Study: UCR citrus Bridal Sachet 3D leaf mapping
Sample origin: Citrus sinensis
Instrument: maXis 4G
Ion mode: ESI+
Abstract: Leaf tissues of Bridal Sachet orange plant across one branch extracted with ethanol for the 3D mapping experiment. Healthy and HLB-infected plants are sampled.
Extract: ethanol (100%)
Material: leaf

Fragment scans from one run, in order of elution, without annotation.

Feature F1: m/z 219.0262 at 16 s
219.0241/100.0 160.0977/36.0 209.0472/27.1 162.0063/22.7 177.0088/20.2 193.1051/19.9 163.0214/17.7 144.0002/16.4 190.9620/16.1 189.0426/15.8
189.9972/15.8 109.1005/14.2 200.0486/13.9 208.0052/12.9 115.0450/12.6 125.9859/12.6 195.0515/12.6 207.1446/12.3 214.1396/12.0 214.9370/12.0
167.0634/11.7 172.0230/11.7 195.9724/11.7 213.9160/11.7 170.9813/11.4 191.9378/11.4 198.9905/11.0 184.1267/10.7

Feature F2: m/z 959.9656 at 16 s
381.0801/100.0 959.9733/44.6 365.1020/24.2 133.0615/16.9 455.1111/16.9 618.0701/16.5 611.9363/16.0 726.0176/15.1 950.5161/15.1 460.2324/13.9
614.0902/13.4 334.9798/13.0 438.0861/13.0 149.0096/12.5 368.1086/12.1 569.8012/12.1 245.9442/11.7 302.0245/11.3 331.0673/11.3 510.9037/11.3
748.6360/11.3 295.7905/10.8 296.0679/10.8 474.5150/10.8 590.0828/10.8 130.0482/10.4 242.0018/10.4 315.0229/10.4

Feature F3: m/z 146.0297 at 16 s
144.1012/100.0 120.0053/20.8 130.0473/20.4 102.0517/12.6 125.0172/10.5 84.0446/9.5 85.0815/9.5 134.0208/8.8 121.8396/7.8 97.0199/7.5
82.0136/6.8 127.0409/6.8 100.0370/6.1 88.0391/4.8

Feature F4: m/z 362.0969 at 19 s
281.0652/100.0 145.0486/90.2 163.0608/83.9 127.0371/64.4 203.0551/63.8 164.0626/53.5 200.0471/40.8 85.0266/35.1 81.0284/23.0 204.0889/21.3
282.0778/19.5 99.0375/19.0 185.0386/17.8 191.0167/17.8 301.0902/17.8 198.1043/17.2 323.0494/17.2 150.0882/16.7 176.9983/16.7 142.9998/16.1
97.0274/14.9 271.1083/14.9 109.0261/13.8 144.0898/13.8 226.0652/13.8 326.1115/13.8 204.0627/13.2 87.0502/12.6

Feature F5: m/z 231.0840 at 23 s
231.0861/100.0 175.0224/8.6 131.9746/7.5 90.9478/7.2 86.0979/5.9 114.0665/5.9 185.9807/5.9 208.9829/5.6 213.1451/4.8 203.9844/3.7
213.0172/2.9

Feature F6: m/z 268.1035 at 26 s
136.0610/100.0 268.1071/56.4 160.9490/10.0 191.0391/8.1 198.9803/8.1 136.9039/7.5 256.0179/6.7 137.0625/5.6 119.0237/4.7 241.1541/4.4

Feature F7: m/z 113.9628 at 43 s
113.9628/100.0 111.0154/22.4 85.0650/16.1

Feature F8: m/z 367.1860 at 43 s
367.1893/100.0 160.0761/19.1 323.1403/9.7 230.9772/7.5 156.0620/6.7 161.0783/6.5 254.9865/6.5 209.0398/6.2 160.0528/5.9 233.0184/5.1
216.9951/4.3 299.8779/4.0 322.1392/4.0

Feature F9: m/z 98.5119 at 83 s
96.0079/100.0 87.0037/24.6 97.0096/11.3

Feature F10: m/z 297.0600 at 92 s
105.0330/100.0 106.0358/13.9 123.0432/12.4 251.0573/6.3 177.0471/4.5 218.1189/4.1 105.1165/3.1 181.0887/3.0 103.0408/2.8 235.1096/2.5
235.1415/2.5 123.0259/2.4 223.0555/2.3

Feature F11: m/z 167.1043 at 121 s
167.1058/100.0 84.9582/32.8 124.0865/12.0 143.9960/12.0 162.0074/9.1 138.9914/8.3 133.9411/7.5 142.9676/7.5 145.0012/7.1 109.9880/5.8
153.9644/5.0

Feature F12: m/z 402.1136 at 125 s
402.1154/100.0 302.9317/17.5 133.0798/12.7 187.9688/12.3 146.0322/11.1 383.2860/10.7 315.1039/9.9 193.0837/9.5 364.9721/9.1 370.1837/8.7
236.9588/8.3 348.1357/8.3 237.1496/7.5 279.0206/7.5 246.9805/7.1 137.1224/6.7 227.0658/4.4

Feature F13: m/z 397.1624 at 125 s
161.0607/100.0 218.0838/60.7 161.0328/12.3 329.0500/10.4 267.0940/10.1 266.9519/9.5 305.1089/8.5 258.0924/8.2 337.1079/8.2 342.2712/7.6
134.0538/7.3 136.9291/7.3 217.1534/6.6 269.1095/6.3 327.0781/6.3 162.0621/6.0 327.0481/5.4 383.2712/5.4 283.0734/4.1 163.0668/3.8
311.1123/3.8

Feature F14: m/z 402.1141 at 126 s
402.1141/100.0 177.0502/27.6 235.0342/17.7 347.0689/15.4 124.1191/12.6 293.0580/12.6 263.1491/12.2 333.1078/12.2 318.9377/10.2 372.8863/9.1
224.0975/8.7 109.0672/8.3 117.0387/7.9 230.8647/7.9 343.0675/7.9 231.0624/7.5 311.0965/7.5 171.1386/7.1 363.0193/7.1 177.0761/6.7
229.9503/5.5 347.1427/5.5 297.0277/4.7 240.0725/4.3 300.1600/4.3

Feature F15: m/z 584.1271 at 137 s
455.0936/100.0 437.0824/86.8 387.0390/72.9 584.1318/64.9 456.1023/53.7 207.0591/29.2 335.0557/29.2 565.1526/25.8 332.0482/25.2 467.1057/23.2
489.0810/22.5 365.0911/21.9 517.9206/20.5 354.9976/19.9 351.0230/18.5 501.0092/18.5 415.1016/17.9 516.2738/17.2 133.0385/16.6 358.0463/16.6
373.0598/16.6 391.0306/16.6 452.0437/16.6 524.1301/16.6 532.9764/16.6 369.0172/15.9 370.0227/15.9 438.0836/15.9

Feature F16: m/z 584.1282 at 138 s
284.0637/100.0 581.1990/97.9 438.0897/85.1 399.0382/74.5 473.0203/70.2 449.1130/66.0 311.0545/63.8 433.1195/63.8 175.0447/61.7 177.0553/61.7
455.0931/57.5 488.8689/57.5 495.1742/57.5 148.0477/53.2 237.0254/53.2 376.0368/53.2 395.0190/51.1 162.0474/48.9 309.0685/48.9 534.6732/48.9
264.0220/46.8 298.2982/46.8 365.0510/46.8 411.9815/46.8 458.0792/46.8 547.1372/46.8 309.0435/42.6 397.0859/42.6

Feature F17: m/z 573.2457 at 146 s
573.2516/100.0 570.3148/52.5 366.1288/30.1 571.3304/22.7 207.0673/19.6 351.1105/12.5 167.0679/11.4 527.0110/11.1 571.1081/10.8 569.3065/8.8
106.0734/8.5 427.0821/8.5 115.0538/8.2 383.1263/8.2 174.9710/8.0 483.5324/8.0 571.1619/8.0 175.0481/7.7 378.1561/7.1 160.0778/6.5
181.0840/6.5 409.1425/6.5 151.0464/6.2 247.1116/6.2 482.7891/6.2 504.1183/6.2 131.0030/6.0 177.0602/6.0

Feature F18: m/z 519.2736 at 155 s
519.2747/100.0 160.0752/20.5 191.1232/12.8 190.0910/10.9 359.1152/10.1 296.1791/9.8 159.1344/9.3 426.0572/8.8 422.1195/8.5 319.0323/7.7
498.9877/7.7 81.0717/7.2 280.1581/7.2 175.0361/6.9 184.0728/6.6 100.0374/6.4 161.0771/6.4 250.0693/6.4 297.1408/5.9 313.1353/5.9
226.0913/5.6 231.0275/5.6 390.1447/5.6 148.0680/5.3 268.8320/5.3 216.9853/5.1 323.2758/5.1 339.1198/5.1

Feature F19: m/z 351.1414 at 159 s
351.1426/100.0 247.1284/76.2 265.1390/36.9 248.1341/34.6 126.9993/30.8 265.1091/13.1 317.0627/11.2 133.0286/10.3 300.2014/10.3 276.1032/9.8
261.0529/9.3 349.1814/9.3 266.1431/8.9 204.0336/8.4 211.9740/8.4 151.0075/7.9 163.0096/7.5 114.9647/6.5 191.9938/5.1

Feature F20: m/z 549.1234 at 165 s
549.1301/100.0 343.0811/41.5 313.0734/24.0 301.0678/22.3 531.1053/21.6 526.4990/20.2 353.0576/18.5 223.0628/14.6 328.0560/14.6 354.0859/14.6
487.1129/14.3 343.0491/13.9 518.1928/13.2 165.1092/12.9 469.1102/12.9 316.9820/11.8 526.9891/11.2 273.0676/10.8 547.2439/9.8 194.0722/9.4
206.1290/9.1 357.0940/9.1 365.0655/9.1 367.0889/9.1 426.9433/9.1 428.0764/9.1 499.1771/9.1 470.0538/8.4

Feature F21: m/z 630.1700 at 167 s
303.0875/100.0 476.1168/20.1 153.0174/15.4 465.1398/14.4 630.1685/13.4 449.1427/11.6 85.0269/11.3 177.0537/10.1 304.0908/9.7 129.0547/8.5
377.0548/8.5 395.0665/7.4 147.0633/6.5 331.0993/6.2 466.1361/5.6 305.0882/5.2 345.0981/4.8 611.1984/4.3 359.0391/4.2 503.0826/3.2
171.0259/3.2 195.0280/3.0 285.0699/2.9 178.0564/2.7 219.0279/2.7 431.1412/2.7 325.0755/2.7 281.0659/2.6

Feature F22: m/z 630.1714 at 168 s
303.0850/100.0 465.1365/40.1 630.1719/25.5 449.1469/21.1 153.0182/18.6 476.1132/17.6 177.0521/16.4 304.0917/12.4 477.1121/9.3 129.0553/9.1
147.0641/8.9 359.0450/8.4 331.0976/8.1 413.1221/7.4 195.0293/7.2 431.1275/6.9 466.1453/6.9 450.1422/6.5 395.0659/5.5 304.0622/5.0
521.0950/4.6 139.0696/4.5 378.0192/4.5 357.0443/4.3 377.0555/4.3 612.1880/4.2 192.0058/4.0 483.1204/4.0

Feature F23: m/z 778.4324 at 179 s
778.4366/100.0 653.3926/6.6 313.1049/6.4 750.4515/6.4 198.0324/6.2 512.7365/5.8 227.0986/5.6 648.0548/5.6 687.0541/5.4 207.0688/5.2
461.0013/5.0 752.4676/5.0 592.3832/4.8 746.2874/4.8 750.4916/4.8 191.0731/4.6 334.2008/4.6 342.1784/4.6 377.1666/4.6 437.0746/4.6
529.5952/4.6 536.7413/4.6 732.4242/4.6 732.9993/4.6 591.3225/4.4 610.8513/4.4 621.6801/4.4 168.0826/4.2

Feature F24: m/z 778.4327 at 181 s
778.4337/100.0 456.9351/15.5 395.2114/15.1 177.0491/14.2 112.0799/13.2 545.0341/11.9 334.1863/11.4 566.9418/11.4 194.1287/11.0 509.5668/11.0
550.3413/11.0 120.0839/10.5 236.1565/10.5 641.0782/10.5 237.1374/10.0 335.2086/10.0 240.0882/9.6 309.1870/9.6 149.0926/9.1 395.4837/9.1
469.2719/9.1 583.8693/9.1 735.1388/9.1 402.0271/8.7 459.1407/8.7 592.3600/8.7 694.0176/8.7 703.8539/8.7

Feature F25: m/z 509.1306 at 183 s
494.1737/100.0 509.1315/17.8 355.1283/11.4 463.1659/9.8 434.1611/9.3 150.0955/8.5 307.1221/8.5 177.0544/8.2 507.2367/8.2 176.9340/7.4
159.9220/7.2 462.8410/7.2 390.9646/6.9 452.0927/6.9 494.1246/6.6 127.0353/6.4 348.0804/6.4 330.9199/6.1 390.9992/5.9 153.0150/5.3
325.0746/5.3 401.0612/5.3 289.1150/5.1 451.1764/5.1 496.1649/5.1 207.0610/4.8 234.9642/4.8 450.1809/4.8

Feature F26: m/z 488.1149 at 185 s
488.1125/100.0 402.1146/22.0 219.1740/19.9 85.0697/13.0 134.1048/12.3 241.0718/12.3 384.6899/11.9 145.0511/10.5 221.8928/10.5 232.9603/9.7
341.0683/9.7 383.1599/9.4 151.1154/9.0 159.1266/9.0 397.1683/9.0 444.1767/9.0 118.0159/8.7 430.0757/8.7 486.2649/8.7 220.9362/8.3
320.0019/8.3 177.1237/7.9 444.0952/7.9 451.2544/7.9 91.0555/7.6 177.0463/7.6 486.1306/7.6 152.1085/7.2

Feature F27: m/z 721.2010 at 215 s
207.0657/100.0 175.0393/17.4 175.0223/15.3 147.0491/10.7 293.1766/8.7 542.5961/7.7 718.3253/7.4 569.9014/7.2 642.1390/7.2 378.8531/6.6
178.0305/6.1 176.0426/5.9 380.9484/5.9 679.1526/5.9 706.2205/5.9 249.1550/5.6 550.2164/5.4 672.2021/5.4 248.1003/5.1 279.0664/5.1
315.0652/5.1 621.2732/5.1 677.0991/5.1 192.0430/4.6 308.0690/4.6 560.4866/4.6 443.0912/4.3 217.0502/4.1

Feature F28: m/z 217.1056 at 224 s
217.1068/100.0 125.9852/12.2 174.9713/10.5 155.0725/9.6 174.9557/7.9 213.9742/4.8

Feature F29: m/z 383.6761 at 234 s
383.6727/100.0 375.1677/14.5 369.6793/10.2 321.1625/9.7 374.6763/9.7 173.0160/6.1 256.9216/6.1 214.1038/5.8 122.0875/5.5 293.1327/5.3
332.1644/5.3 197.0374/5.1 318.1270/4.9 216.0866/4.8 107.0469/4.4 224.0459/4.4 239.1027/4.3 326.9399/4.3 284.0747/4.1 338.1322/4.1
262.3079/3.9 232.1068/3.7 346.1815/3.7 205.0964/3.6 326.1649/3.6 186.0422/3.4 261.0420/3.2 344.0587/3.2

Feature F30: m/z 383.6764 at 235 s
383.6767/100.0 374.6690/21.4 193.0526/9.1 375.1599/9.1 339.1192/8.6 360.6734/8.4 208.0681/7.7 102.0457/7.5 361.0314/7.5 131.0688/7.0
239.1246/7.0 170.0629/6.4 206.0852/6.1 337.1716/6.1 341.2316/6.1 341.6719/5.9 270.9670/5.7 289.0515/5.2 313.1302/5.2 352.8731/5.2
167.0673/5.0 255.1200/5.0 183.1060/4.8 354.9975/4.8 358.9437/4.8 225.9455/4.5 262.0343/4.5 290.9125/4.5

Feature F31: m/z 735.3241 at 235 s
735.3282/100.0 707.3257/11.8 708.3280/10.0 384.1788/9.8 499.2368/9.5 524.9676/9.0 135.1179/8.7 417.0709/8.2 431.1678/8.0 475.2183/7.7
604.2507/7.7 636.2844/7.7 394.1526/7.5 171.0997/7.2 267.1491/7.2 289.1113/7.2 376.1897/6.7 732.8066/6.4 431.2112/6.2 593.2931/6.2
294.1250/5.9 429.0949/5.9 620.2634/5.9 647.6735/5.7 160.0879/5.4 253.1055/5.4 365.1039/5.4 376.1455/5.4

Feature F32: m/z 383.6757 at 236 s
383.6749/100.0 248.0648/17.5 347.1688/15.1 279.0665/12.7 274.1395/11.5 305.1593/11.5 310.9376/11.5 217.0226/9.5 370.6788/9.5 375.1743/9.1
305.0207/8.7 231.0437/7.9 240.9113/7.9 170.0566/7.1 276.2075/7.1 293.2107/7.1 317.9712/5.2

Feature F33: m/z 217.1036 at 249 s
145.0655/100.0 217.1013/28.5 202.0840/18.6 165.0194/11.8 195.0071/9.5 116.0009/9.1 149.0054/9.1 151.9350/5.0

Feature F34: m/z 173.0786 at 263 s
173.0776/100.0 98.0177/10.8 150.0282/10.4 108.9124/9.6 145.0170/8.1 110.9107/7.0 167.9164/6.6 143.9938/6.2 131.9326/5.0

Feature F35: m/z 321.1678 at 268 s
259.0232/100.0 194.1406/96.0 294.9549/84.0 222.9809/80.0 250.9805/72.0 303.1296/72.0 222.9353/68.0

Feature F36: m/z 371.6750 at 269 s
371.6766/100.0 327.6501/12.8 193.0809/11.3 182.0620/10.2 158.9680/9.8 261.9212/9.4 349.6579/9.4 311.0539/9.1 341.6584/9.1 350.8999/8.3
346.9708/7.2 352.9669/6.8 358.0921/6.8 228.9297/6.0 343.0056/6.0 339.1005/5.7 283.0701/5.3 307.1389/4.5

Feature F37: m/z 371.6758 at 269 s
343.0772/100.0 357.0996/28.6 344.0748/22.4 358.1065/22.0 328.0621/19.5 371.6791/19.1 299.0607/17.8 147.0252/17.0 349.1731/17.0 367.0371/14.1
181.0090/12.5 362.6675/12.0 257.1454/11.6 304.9053/11.6 199.0288/10.8 149.1330/10.4 351.1094/10.0 195.0062/9.1 171.0400/7.9 301.0724/7.9
314.9308/7.5 153.0193/7.1 271.0581/7.1 313.0780/7.1 342.0709/7.1 285.0420/6.6 359.0944/6.6 312.3836/5.8

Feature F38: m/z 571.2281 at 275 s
571.2287/100.0 159.1160/23.4 323.1735/23.3 117.0675/7.3 526.5067/6.5 177.1243/6.2 324.1756/3.3 305.1600/3.2 201.1251/3.0 569.2951/3.0
160.1161/2.0 528.5041/1.9 146.1075/1.8 130.0765/1.6 147.0580/1.6 127.0362/1.5 85.0281/1.5 527.2280/1.3 109.0236/1.3 327.1673/1.3
99.0423/1.2 267.1376/1.2 115.0609/1.2 119.0838/1.2 552.1733/1.2 159.0340/1.1 142.0825/1.0 544.7512/1.0

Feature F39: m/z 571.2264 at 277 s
571.2272/100.0 159.1166/37.9 323.1762/16.6 526.5158/13.5 569.2908/11.0 117.0683/6.0 527.0038/4.9 177.1264/4.7 319.2313/4.2 218.9897/4.1
530.9758/4.1 247.9401/3.7 353.0489/3.7 493.4573/3.7 160.1145/3.5 468.6893/3.5 396.9452/3.3 496.9167/3.3 376.9141/3.2 392.1449/3.2
85.0300/3.1 267.1458/3.1 537.3070/3.1 264.9890/3.0 413.2704/3.0 473.1439/3.0 178.1282/2.8 401.0855/2.8

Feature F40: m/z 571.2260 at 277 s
571.2270/100.0 159.1199/22.5 526.5429/20.5 526.5090/16.8 323.1744/13.4 248.9212/13.1 324.1880/11.4 382.9332/11.1 477.0188/11.1 476.8887/10.4
286.8351/10.1 540.9239/10.1 478.7098/9.7 536.0844/9.7 85.0288/9.4 550.0159/8.7 535.5223/8.4 156.9914/8.1 177.1311/8.1 375.0494/8.1
426.9257/8.1 439.8539/7.7 526.9634/7.7 133.0710/7.4 249.0141/7.4 268.9751/7.4 479.2615/7.4 482.8701/7.4

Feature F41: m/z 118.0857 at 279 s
118.0874/100.0 117.9594/17.3 117.0350/6.5

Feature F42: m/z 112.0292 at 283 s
112.0269/100.0 93.0206/62.3 99.0199/41.7 95.0538/20.1 88.0046/18.6 84.0118/17.1 98.0064/16.1 97.0106/15.6 103.0179/13.1

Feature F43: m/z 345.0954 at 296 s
345.0994/100.0 343.1179/24.2 330.0768/23.4 313.0702/15.5 285.0645/8.6 312.0609/8.3 284.0758/6.8 331.0616/6.2 269.0439/6.0 222.9830/5.8
315.0782/5.8 309.8558/5.2 141.0350/4.7 271.0518/4.7 253.0469/4.6 240.1535/4.1 232.9351/4.0 248.8903/4.0 169.0233/3.7 292.0270/3.7
137.0184/3.5 167.0622/3.5 184.9886/3.5 270.0487/3.5 287.0456/3.5 151.0398/3.4 301.0767/3.4 257.0628/3.1

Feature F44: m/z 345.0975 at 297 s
330.0738/100.0 312.0631/46.4 343.1305/41.2 189.1042/18.8 313.0623/18.8 286.0741/16.7 287.0619/16.1 175.0130/14.6 284.0616/14.1 314.0627/14.1
343.0812/13.0 217.0801/12.0 204.9962/11.5 285.0414/11.5 285.0698/11.5 328.0862/10.4 204.0205/9.9 181.0148/8.3 291.8649/7.8 218.9664/7.3
228.0411/7.3

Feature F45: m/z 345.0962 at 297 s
345.0995/100.0 284.0619/31.6 330.0679/23.7 343.1122/19.9 177.0007/17.7 329.2077/17.7 313.0697/15.4 239.0535/14.3 316.0539/13.5 247.0034/12.4
312.0688/12.0 210.9238/11.3 331.0930/9.8 134.0344/9.0 168.9610/9.0 269.0457/9.0 295.2268/9.0 244.0315/8.6 343.4034/8.6 213.0141/8.3
291.0315/7.9 297.0383/7.9 247.1227/7.5 180.9950/6.8 316.8862/6.4 315.0504/5.6 285.0815/5.3 269.0114/4.9

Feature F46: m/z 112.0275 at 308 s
112.0274/100.0 93.0199/19.7 90.0170/18.4 97.0233/14.4 97.0102/12.5 107.0240/12.2 99.0202/11.6 84.0186/10.6 88.9555/8.4 109.0171/8.4
93.0572/7.5 100.9371/6.6 103.0296/4.7

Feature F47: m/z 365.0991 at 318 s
365.1036/100.0 335.0512/11.8 189.0178/6.8 120.9629/5.9 174.8971/5.5 277.2169/4.9 269.0093/4.4 336.0563/4.4 351.2873/4.4 204.9268/4.2
209.0528/4.2 296.9853/2.7 345.6829/2.5 335.0248/2.3

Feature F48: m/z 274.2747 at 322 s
274.2771/100.0 256.2654/11.2 106.0917/8.9 88.0740/5.9 258.2623/5.7 222.9375/5.5 259.9505/5.0 242.9124/3.7 191.0218/3.2

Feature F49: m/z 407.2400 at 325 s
407.2437/100.0 316.9623/18.8 350.9128/18.3 238.0154/16.8 396.0825/14.9 158.0717/13.4 317.2169/13.4 402.4956/10.9 164.8703/9.9 214.0429/9.9
258.9431/9.9 332.9392/9.9 367.0096/9.9 264.9055/8.9 223.9746/8.4 366.1579/8.4 366.9049/8.4 405.2606/8.4 294.8836/7.9 396.0227/7.9
295.9938/6.9 310.8878/5.4

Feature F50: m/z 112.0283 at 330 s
112.0281/100.0 93.0201/70.7 99.0186/26.4 90.0140/26.0 103.0207/11.2 84.0191/10.4 104.8860/5.2

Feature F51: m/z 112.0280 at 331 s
112.0275/100.0 93.0205/66.0 99.0181/33.6 103.0254/12.3 106.0163/12.3 84.0153/11.9 97.0088/11.5
